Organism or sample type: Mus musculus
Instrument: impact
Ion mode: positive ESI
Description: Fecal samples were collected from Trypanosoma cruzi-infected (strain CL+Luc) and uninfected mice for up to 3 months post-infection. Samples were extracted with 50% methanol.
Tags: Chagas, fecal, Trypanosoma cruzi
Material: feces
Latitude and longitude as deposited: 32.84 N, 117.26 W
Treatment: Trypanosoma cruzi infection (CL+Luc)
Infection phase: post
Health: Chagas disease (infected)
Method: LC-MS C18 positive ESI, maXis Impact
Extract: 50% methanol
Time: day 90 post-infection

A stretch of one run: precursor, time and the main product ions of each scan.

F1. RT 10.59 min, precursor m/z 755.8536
++++ (> 50 %): 755.8448
+ (≤ 4 %): 99.0846 117.0963 175.1357 389.2534 396.2430 454.2795 475.3048 512.3259 519.3320 677.4612 677.7972 678.1262 692.1376 737.5010 740.8378 741.1641 741.5035

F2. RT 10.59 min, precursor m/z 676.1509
++++ (> 50 %): 117.0949 389.2517 419.2601 424.2777 438.2902 447.2933 453.2944 467.3114 505.3353 563.3746 621.4161 651.4312 673.1224 673.4612
+++ (15–50 %): 361.2224 395.2527 477.3056 482.3148

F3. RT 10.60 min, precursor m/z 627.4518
++++ (> 50 %): 389.2513 438.2919 447.2953 467.3087 505.3352 563.3792 621.4175
+++ (15–50 %): 117.0965 175.1357 313.2021 380.2448 409.2679 409.7726 438.7917 448.2964 496.3296 525.3520 622.4198

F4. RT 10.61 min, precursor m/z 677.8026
++++ (> 50 %): 677.7963
+ (≤ 4 %): 117.0956 389.2540 419.2638 424.2767 447.2955 453.2948 505.3378 563.3784 621.4182 651.4346 675.1928 675.4464

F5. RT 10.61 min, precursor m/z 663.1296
++++ (> 50 %): 663.1211
+ (≤ 4 %): 99.0865 108.0901 115.0792 117.0968 157.1271 175.1369 233.1791 375.2416 389.2544 431.2843 433.2786 447.2962 489.3259 505.3383 563.3776 621.4233 661.4523

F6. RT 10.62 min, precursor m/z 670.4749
++++ (> 50 %): 117.0952 366.2325 389.2534 395.2551 409.2709 419.2659 424.2755 438.2906 447.2948 453.2970 467.3118 482.3166 511.3379
+++ (15–50 %): 175.1367 361.2250 424.7782 453.7983 540.3591

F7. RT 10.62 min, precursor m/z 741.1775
++++ (> 50 %): 741.1708
+ (≤ 4 %): 117.0964 175.1371 431.2840 447.2964 505.3344 621.4174 677.4579 737.5071

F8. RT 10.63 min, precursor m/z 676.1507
++++ (> 50 %): 117.0942 175.1362 389.2525 395.2533 409.2690 419.2627 424.2757 438.2918 447.2958 453.2950 482.3165 505.3376 563.3757 593.3853 621.4211 651.4287 673.1256 673.4614

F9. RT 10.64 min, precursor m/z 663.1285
++++ (> 50 %): 663.1205
+ (≤ 4 %): 115.0794 117.0947 175.1366 375.2383 389.2532 409.2728 431.2831 433.2776 438.2925 447.2957 460.3040 467.3122 489.3225 491.3185 505.3355 563.3762 621.4183

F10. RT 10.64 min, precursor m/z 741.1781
++++ (> 50 %): 741.1701
+ (≤ 4 %): 99.0849 117.0970 133.0912 403.2542 409.2703 432.2757 433.2709 447.2933 461.2952 467.3095 548.3525 677.4612 679.4623 726.1612 726.4937 737.4951 739.4880

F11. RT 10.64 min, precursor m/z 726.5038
++++ (> 50 %): 726.4943
+ (≤ 4 %): 117.0945 157.1248 175.1360 417.2630 424.2715 447.2906 460.3053 468.3046 475.3090 505.3355 621.4183 677.4576 677.7990 678.1383 706.8123 709.4739 723.4904

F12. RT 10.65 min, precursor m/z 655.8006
++++ (> 50 %): 380.2478 389.2558 431.2838 438.2924 460.3035 652.9315 653.1830 653.4326
+++ (15–50 %): 117.0948 373.2403 375.2382 402.2617 409.2716 433.2786 447.2928 467.3112 489.3231 653.6823

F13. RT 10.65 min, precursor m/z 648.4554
++++ (> 50 %): 108.0911 117.0947 175.1368 389.2528 447.2953 505.3390 563.3779 621.4252 628.7626 629.0977
+++ (15–50 %): 115.0801 233.1790 351.2275 380.2523 409.2682 438.2920 629.4313 646.7629

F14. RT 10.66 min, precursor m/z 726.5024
++++ (> 50 %): 726.4921
+ (≤ 4 %): 99.0855 117.0947 157.1263 389.2522 438.2901 447.2940 453.2935 468.3006 497.3231 505.3368 563.3748 621.4171 677.7971 679.4597 723.4866

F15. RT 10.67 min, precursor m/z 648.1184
++++ (> 50 %): 108.0896 117.0952 157.1240 175.1371 389.2542 438.2900 447.2931 467.3102 505.3360 563.3745 621.4173 628.7639
+++ (15–50 %): 137.1106 313.2025 371.2374 409.2676 496.3287 629.0942

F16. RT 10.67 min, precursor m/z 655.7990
++++ (> 50 %): 117.0947 373.2401 375.2371 380.2484 389.2524 402.2607 409.2690 431.2786 433.2794 438.2875 447.2939 460.3033 467.3072 489.3235 505.3333 652.9284 653.1795 653.4325

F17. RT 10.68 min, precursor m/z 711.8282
++++ (> 50 %): 115.0778 117.0957 175.1354 663.1194 663.4532 692.1345 692.8058 709.9852 710.2336
+++ (15–50 %): 99.0855 417.2656 419.2675 447.2939 505.3294 563.3755 651.4265 692.4673 709.4731

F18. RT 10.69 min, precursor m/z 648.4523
++++ (> 50 %): 648.4454
+ (≤ 4 %): 117.0954 157.1255 175.1384 371.2453 380.2486 389.2536 409.2720 409.7709 438.2930 447.2940 467.3126 467.8130 496.3332 505.3376 525.3521 563.3807 621.4211

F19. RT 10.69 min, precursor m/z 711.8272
++++ (> 50 %): 711.8193
+ (≤ 4 %): 117.0946 175.1371 389.2554 409.2696 417.2674 431.2820 438.2878 446.2848 447.2975 453.2978 505.3362 563.3774 662.7880 663.1205 663.4543 709.9811 710.2404

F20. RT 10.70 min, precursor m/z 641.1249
++++ (> 50 %): 117.0955 380.2492 389.2537 409.2704 438.2913 438.7914 447.2951 467.3123 496.3336 525.3549
+++ (15–50 %): 175.1360 186.1293 371.2440 409.7726 467.8148 496.8348 505.3359 563.3779

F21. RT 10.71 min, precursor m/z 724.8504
++++ (> 50 %): 721.1533 721.4846 721.8190
+++ (15–50 %): 117.0968 175.1369 409.2696 438.2912 439.2825 447.2946 467.3077 468.3034 497.3214 505.3394 563.3818 621.4193 679.4581 722.1573 722.4838

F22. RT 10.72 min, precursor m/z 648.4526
++++ (> 50 %): 648.4459
+ (≤ 4 %): 117.0959 175.1370 331.2131 380.2489 389.2539 409.2706 438.2907 447.2974 467.3144 496.3324 505.3390 563.3772 621.4205

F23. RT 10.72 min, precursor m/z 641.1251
++++ (> 50 %): 380.2496 389.2547 409.2714 438.2910 447.2941 467.3144 496.3336
+++ (15–50 %): 117.0961 175.1378 186.1272 313.2008 351.2291 371.2455 438.7917 467.8142 496.8364 505.3370 525.3553

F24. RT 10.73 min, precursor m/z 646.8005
++++ (> 50 %): 117.0961 380.2495 389.2552 409.2698 438.2922 447.2963 467.3141 496.3354 505.3376 563.3776 621.4222
+++ (15–50 %): 175.1366 409.7727 438.7923 525.3531 622.4255 643.7765 644.1077

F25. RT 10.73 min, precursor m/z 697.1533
++++ (> 50 %): 697.1458
+ (≤ 4 %): 108.0906 117.0956 157.1257 233.1776 389.2563 424.2759 438.2905 447.2950 563.3795 621.4222 648.4441 677.4600 677.7942 678.1287 678.4485 678.9548 679.4670

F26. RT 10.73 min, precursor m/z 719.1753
++++ (> 50 %): 662.7858 663.1251 663.4571 696.8104 697.1451 697.4814
+++ (15–50 %): 175.1384 381.2403 410.2628 438.2910 439.2824 447.2951 467.3104 468.3014 497.3234 526.3434 717.1490 717.4789

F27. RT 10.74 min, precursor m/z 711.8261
++++ (> 50 %): 711.8172
+ (≤ 4 %): 117.0952 388.2449 389.2497 417.2647 438.2894 446.2856 447.2943 467.3110 504.3287 505.3354 621.4193 679.4631 695.4564

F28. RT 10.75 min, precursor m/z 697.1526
++++ (> 50 %): 117.0946 157.1266 175.1364 186.1274 380.2474 389.2520 409.2703 424.2755 438.2858 447.2888 453.2941 482.3138 505.3347 563.3773 648.4434 648.7759 677.4549 679.4573

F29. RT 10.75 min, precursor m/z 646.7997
++++ (> 50 %): 389.2522 409.2677 438.2884 447.2935 467.3107 505.3358 563.3746 621.4177
+++ (15–50 %): 117.0943 331.2084 351.2289 380.2468 409.7702 438.7911 496.3308 525.3513 622.4243 643.7757

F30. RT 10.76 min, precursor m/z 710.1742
++++ (> 50 %): 417.2648 447.2939 679.4594 706.4763 706.8093 707.1446 707.4742
+++ (15–50 %): 117.0956 388.2435 389.2498 405.2461 409.2687 438.2871 467.3110 475.3075 504.3238 505.3322 621.4190

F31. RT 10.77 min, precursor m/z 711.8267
++++ (> 50 %): 711.8168
+ (≤ 4 %): 117.0946 388.2472 405.2466 417.2650 438.2918 446.2883 447.2948 467.3107 475.3078 504.3297 505.3351 563.3764 621.4194 679.4594 697.1432

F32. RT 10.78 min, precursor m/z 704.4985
++++ (> 50 %): 409.2681 446.2866 648.1110 648.4446
+++ (15–50 %): 117.0954 175.1360 388.2448 389.2524 405.2477 417.2671 438.2900 447.2921 463.2890 467.3102 475.3082 504.3293 505.3351 648.7789

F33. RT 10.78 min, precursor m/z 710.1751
++++ (> 50 %): 447.2925 706.4780 706.8060 707.1454
+++ (15–50 %): 117.0952 389.2542 409.2696 438.2887 446.2920 467.3131 475.3091 505.3367 533.3485 563.3723 621.4179 637.4160 679.4615 707.4722

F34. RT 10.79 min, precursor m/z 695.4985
++++ (> 50 %): 692.4675
+++ (15–50 %): 117.0945 380.2484 389.2525 409.2714 424.2742 447.2956 453.2970 467.3115 477.3051 482.3184 505.3334 621.4205 648.1123 648.4447 679.4586 692.1353 692.8050

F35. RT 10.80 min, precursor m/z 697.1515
++++ (> 50 %): 697.1420
+ (≤ 4 %): 117.0950 389.2521 424.2727 438.2891 447.2955 453.2949 467.3098 482.3152 505.3328 563.3771 621.4166 651.4290 679.4597

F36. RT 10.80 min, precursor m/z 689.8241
++++ (> 50 %): 117.0954 361.2204 380.2476 389.2490 395.2561 409.2711 419.2623 424.2747 438.2897 447.2942 453.2958 453.7951 467.3112 482.3147 505.3364 511.3403 648.1064 648.4431

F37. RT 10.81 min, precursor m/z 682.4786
++++ (> 50 %): 662.7877 663.1236 678.9503 679.2026 679.4561
+++ (15–50 %): 87.0481 115.0788 117.0939 157.1256 175.1371 233.1786 389.2523 433.2792 447.2984 563.3721 663.4523 678.6998 680.4594

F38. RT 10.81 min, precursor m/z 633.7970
++++ (> 50 %): 87.0488 99.0855 108.0905 117.0947 137.1095 157.1248 175.1371 389.2543 447.2962 505.3294
+++ (15–50 %): 115.0785 166.1331 233.1765 331.2110 563.3771 621.4167 631.1684 631.4148

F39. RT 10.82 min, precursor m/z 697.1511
++++ (> 50 %): 697.1411
+ (≤ 4 %): 117.0948 389.2518 424.2727 447.2932 453.2948 482.3156 505.3345 563.3799 621.4155 651.4293 679.4598

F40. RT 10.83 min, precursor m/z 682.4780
++++ (> 50 %): 409.2688 447.2943 663.1147 678.9443 679.4567 680.4635 680.7172
+++ (15–50 %): 99.0849 108.0906 117.0956 157.1260 175.1366 389.2580 505.3345 621.4174 662.7826 663.4489 679.1957

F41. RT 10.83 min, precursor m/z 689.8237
++++ (> 50 %): 117.0949 366.2310 380.2478 395.2530 402.2615 409.2658 419.2620 424.2735 424.7754 438.2898 447.2914 453.2913 453.7979 467.3121 482.3189 482.8145 511.3334
+++ (15–50 %): 496.3341

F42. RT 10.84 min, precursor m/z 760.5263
++++ (> 50 %): 760.5151
+ (≤ 4 %): 99.0847 117.0949 157.1251 175.1360 389.2540 446.2852 447.2921 505.3324 577.3786 648.1097 696.8026 697.1456 697.4794 711.4871 711.8062 712.1471 745.8420

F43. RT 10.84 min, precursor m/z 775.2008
++++ (> 50 %): 775.1909
+ (≤ 4 %): 99.0850 117.0942 175.1372 447.2922 454.2854 505.3325 541.3454 696.8075 697.1406 697.4709 697.8088 711.4771 712.4769 745.8399 760.1852 760.5148 760.8459

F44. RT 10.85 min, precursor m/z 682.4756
++++ (> 50 %): 682.4657
+ (≤ 4 %): 117.0956 175.1361 313.2016 389.2507 409.2704 433.2776 447.2946 460.3040 491.3191 496.3298 505.3341 665.4446 678.9451 679.1987 679.4606 680.4629 680.7173

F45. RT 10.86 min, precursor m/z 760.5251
++++ (> 50 %): 760.5148
+ (≤ 4 %): 99.0844 117.0951 389.2521 403.2498 409.2684 435.2560 460.3044 461.2918 621.4203 682.4626 696.8083 697.1371 697.4725 711.8201 745.5055 745.8512

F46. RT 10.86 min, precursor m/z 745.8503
++++ (> 50 %): 745.8394
+ (≤ 4 %): 117.0954 175.1364 233.1778 395.2535 438.2885 439.2783 453.2933 482.3117 540.3584 682.1329 696.8082 697.1449 697.4741 697.8153 726.1542 726.4918 726.8229

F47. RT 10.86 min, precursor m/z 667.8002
++++ (> 50 %): 648.1093 648.4435 648.7767
+++ (15–50 %): 117.0952 389.2527 409.2648 447.2964 467.3139 505.3356 649.1119
++ (4–15 %): 175.1371 380.2509 496.3310 496.8332 503.3143 563.3751 621.4208 649.4468

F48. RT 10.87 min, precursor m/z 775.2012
++++ (> 50 %): 775.1905
+ (≤ 4 %): 99.0841 117.0947 454.2813 467.8137 505.3405 512.3267 541.3441 682.4620 696.8082 697.1426 697.4771 737.5007 745.5031 745.8361 760.1780 760.5139 760.8469

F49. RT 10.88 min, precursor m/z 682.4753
++++ (> 50 %): 682.4660
+ (≤ 4 %): 117.0944 389.2519 409.2701 431.2803 433.2795 438.2906 447.2935 460.3051 467.3107 489.3196 505.3355 518.3464 563.3756 607.4014 621.4142 665.4435 679.4590

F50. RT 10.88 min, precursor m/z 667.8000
++++ (> 50 %): 667.7908
+ (≤ 4 %): 108.0893 117.0944 175.1356 389.2522 409.2682 409.7718 438.2902 447.2928 467.3129 496.3332 505.3377 525.3508 563.3759 621.4210 648.1105 648.4427 648.7795

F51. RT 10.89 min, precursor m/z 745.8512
++++ (> 50 %): 745.8405
+ (≤ 4 %): 99.0840 117.0966 175.1372 410.2612 417.2685 439.2865 446.2881 447.2930 467.3103 497.3200 526.3409 621.4156 682.4676 696.8021 697.1477 737.5070

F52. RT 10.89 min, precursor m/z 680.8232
++++ (> 50 %): 117.0954 402.2609 431.2792 433.2746 447.2924 460.3024 467.3111 489.3228 505.3365 563.3779 621.4172 665.4472 677.4563 677.7938 678.4510 678.6976 678.9492 679.1996

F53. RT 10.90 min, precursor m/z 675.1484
++++ (> 50 %): 117.0952 373.2402 380.2486 389.2522 402.2611 409.2673 431.2820 433.2785 438.2912 447.2943 460.3047 467.3123 489.3254
+++ (15–50 %): 402.7644 431.7825 496.3308 518.3428 547.3597

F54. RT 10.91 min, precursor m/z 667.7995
++++ (> 50 %): 667.7902
+ (≤ 4 %): 117.0944 175.1375 351.2279 380.2478 389.2528 409.2681 438.2914 438.7919 447.2932 467.3105 496.3330 505.3346 525.3547 563.3728 621.4194 648.1118 648.4419

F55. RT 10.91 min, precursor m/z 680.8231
++++ (> 50 %): 402.2608 409.2676 431.2821 433.2791 447.2959 460.3038 489.3231 491.3186 496.3332 505.3354 518.3414 563.3770 621.4159 665.4432 677.7932 678.4501 678.6938 678.9483

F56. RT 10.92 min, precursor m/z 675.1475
++++ (> 50 %): 117.0942 373.2406 380.2477 402.2588 409.2691 409.7724 431.2815 433.2805 438.2918 447.2950 460.3046 467.3112 489.3236 496.3285 518.3451
+++ (15–50 %): 389.2526 505.3345 525.3505

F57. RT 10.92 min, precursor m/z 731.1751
++++ (> 50 %): 682.1320 682.4612 682.8002 711.4809
+++ (15–50 %): 157.1259 175.1365 380.2468 388.2409 405.2491 417.2671 446.2880 504.3304 505.3308 563.3763 637.4186 667.4496 711.8170 712.1478

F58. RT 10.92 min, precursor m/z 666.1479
++++ (> 50 %): 389.2518 409.2682 438.2903 447.2960 467.3095 662.7830 663.1164 663.4528
+++ (15–50 %): 117.0945 380.2457 438.7927 467.8104 496.3287 505.3358 525.3513 563.3770 621.4192 663.7860

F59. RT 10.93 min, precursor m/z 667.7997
++++ (> 50 %): 667.7906
+ (≤ 4 %): 117.0946 380.2465 389.2538 409.2692 438.2903 438.7901 447.2938 467.3103 496.3310 505.3356 525.3511 563.3776 621.4193 648.4393

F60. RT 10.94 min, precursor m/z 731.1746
++++ (> 50 %): 731.1648
+ (≤ 4 %): 117.0962 157.1262 380.2493 389.2543 446.2826 447.2925 453.2951 475.3061 505.3336 533.3521 563.3710 621.4216 667.4603 682.1326 682.4704 682.7993

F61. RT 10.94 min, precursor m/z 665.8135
++++ (> 50 %): 380.2479 389.2519 409.2705 438.2889 447.2922 467.3120 496.3306 505.3353 563.3785 621.4182 662.7845 663.1166 663.4510
+++ (15–50 %): 117.0954 175.1360 331.2116 438.7903 525.3497

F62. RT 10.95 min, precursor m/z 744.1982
++++ (> 50 %): 740.4926 740.8348 741.1647 741.4950
+++ (15–50 %): 157.1251 389.2539 410.2607 438.2914 439.7829 526.3423 526.8427 555.3608 621.4196 667.4619 667.7830 682.1328 682.8009 737.4995

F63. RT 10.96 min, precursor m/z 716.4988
++++ (> 50 %): 716.4894
+ (≤ 4 %): 117.0955 132.1069 175.1360 395.2593 424.2746 447.2916 563.3785 667.4568 667.7946 668.1210 668.4668 682.4680 696.8070 697.1445 697.4813 713.8275 714.9767

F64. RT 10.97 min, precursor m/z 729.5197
++++ (> 50 %): 726.1591 726.4897
+++ (15–50 %): 117.0946 389.2519 417.2675 447.2981 467.3092 475.3081 475.8089 505.3342 563.3743 679.4623 682.1308 682.4603 682.8038 725.8231 726.8219 727.1624

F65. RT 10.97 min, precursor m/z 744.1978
++++ (> 50 %): 668.1289 740.4963 740.8244 741.1660
+++ (15–50 %): 117.0941 380.2473 389.2506 391.2331 409.2671 438.2871 439.2733 447.2928 467.3108 468.2998 667.4526 667.7932 682.4646 741.4988

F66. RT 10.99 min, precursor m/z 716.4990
++++ (> 50 %): 716.4908
+ (≤ 4 %): 99.0860 117.0956 175.1370 424.2729 438.2846 438.7895 447.2938 453.2964 482.3129 505.3366 667.4561 667.7932 668.1235 668.4609 679.4667 696.8074 714.9766

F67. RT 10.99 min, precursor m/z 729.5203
++++ (> 50 %): 725.8179 726.1570 726.4939 726.8227
+++ (15–50 %): 380.2490 388.2468 417.2643 446.2846 447.2926 475.3030 504.3285 505.3343 533.3498 621.4175 667.4576 667.7880 682.4645 682.8022

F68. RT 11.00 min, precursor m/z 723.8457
++++ (> 50 %): 667.4562 667.7952 668.1257
+++ (15–50 %): 388.2497 417.2654 438.2899 446.2861 447.2914 475.3093 505.3380 533.3464 668.4617 682.4684 721.4807
++ (4–15 %): 409.2713 475.8073 504.8243 562.3758

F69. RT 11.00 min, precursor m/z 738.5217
++++ (> 50 %): 716.1561 716.4911 716.8240
+++ (15–50 %): 682.1329 682.4682 682.8080 717.1576 736.1577 736.4920
++ (4–15 %): 410.2581 439.2796 468.3029 667.4590 667.7943 668.1273 683.1320 717.4916 736.8286

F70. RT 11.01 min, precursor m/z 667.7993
++++ (> 50 %): 667.7926
+ (≤ 4 %): 380.2481 389.2538 409.2690 438.2908 447.2945 467.3119 496.3334 505.3369 563.3803 621.4194

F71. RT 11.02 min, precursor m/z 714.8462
++++ (> 50 %): 667.4579 667.7963 668.1237 711.8169 712.1575
+++ (15–50 %): 389.2545 395.2539 424.2731 438.2926 453.2998 482.3188 505.3371 511.3389 540.3568 651.4285 668.4636 711.4849 712.4906

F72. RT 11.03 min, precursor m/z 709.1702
++++ (> 50 %): 453.2957 667.4592 667.7906 668.1257
+++ (15–50 %): 117.0957 361.2235 395.2529 409.2696 419.2631 424.2741 438.2944 447.2959 467.3131 482.3137 496.3330 511.3393 682.8048 683.1348

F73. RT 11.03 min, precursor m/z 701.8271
++++ (> 50 %): 682.1355 682.4693 682.8054
+++ (15–50 %): 132.1062 447.2934 683.1433 698.9760 699.2352 699.4814
++ (4–15 %): 175.1387 505.3367 621.4249 667.7941 681.9462 682.2043 682.7048 683.4641 699.7362

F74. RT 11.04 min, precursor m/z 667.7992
++++ (> 50 %): 667.7903
+ (≤ 4 %): 389.2517 409.2689 438.2899 447.2950 467.3094 496.3320 505.3353 563.3774 621.4180
